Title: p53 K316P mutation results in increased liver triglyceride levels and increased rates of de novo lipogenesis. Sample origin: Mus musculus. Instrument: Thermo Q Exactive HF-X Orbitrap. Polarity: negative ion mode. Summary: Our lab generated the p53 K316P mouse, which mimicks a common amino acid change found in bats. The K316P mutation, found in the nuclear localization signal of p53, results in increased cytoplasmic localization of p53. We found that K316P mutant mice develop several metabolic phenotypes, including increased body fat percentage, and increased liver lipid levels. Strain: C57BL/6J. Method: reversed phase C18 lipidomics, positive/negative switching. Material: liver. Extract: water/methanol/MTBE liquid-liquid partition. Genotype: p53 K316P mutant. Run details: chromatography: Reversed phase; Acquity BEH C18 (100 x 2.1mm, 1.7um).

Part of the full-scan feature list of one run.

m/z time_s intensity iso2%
755.6076 650 1.0e6 -
1542.1482 650 1.0e6 -
828.5760 651 8.7e5 -
1548.1020 651 7.7e5 -
1489.1415 653 9.1e5 -
850.5615 653 6.6e5 -
806.5799 653 6.2e5 -
542.0897 653 2.5e5 -
898.5805 654 4.4e5 -
701.5128 655 9.8e5 -
1593.1683 655 7.9e5 -
1558.0912 655 6.2e5 -
525.0181 655 3.6e5 -
305.2488 656 5.9e5 -
679.9823 656 5.3e5 -
1584.0969 656 5.1e5 -
913.4775 656 4.2e5 -
256.0252 656 3.0e5 -
242.1761 656 2.9e5 -
815.5643 656 2.9e5 -
810.5995 658 1.1e6 -
309.1744 658 6.7e5 -
1574.1178 658 6.6e5 -
1522.8620 658 5.7e5 -
824.5451 658 4.3e5 -
337.2060 658 3.4e5 -
826.5176 658 2.8e5 -
671.4668 659 1.1e6 -
325.1845 659 8.8e5 -
1572.1029 659 7.7e5 -
1564.1391 659 6.0e5 -
497.0961 659 3.1e5 -
844.0697 659 3.1e5 -
709.5631 659 2.8e5 -
1524.0831 660 1.1e6 -
303.2331 660 1.0e6 -
1518.0917 660 9.6e5 -
1542.0811 660 8.9e5 -
862.6117 660 8.5e5 -
814.5608 660 8.4e5 -
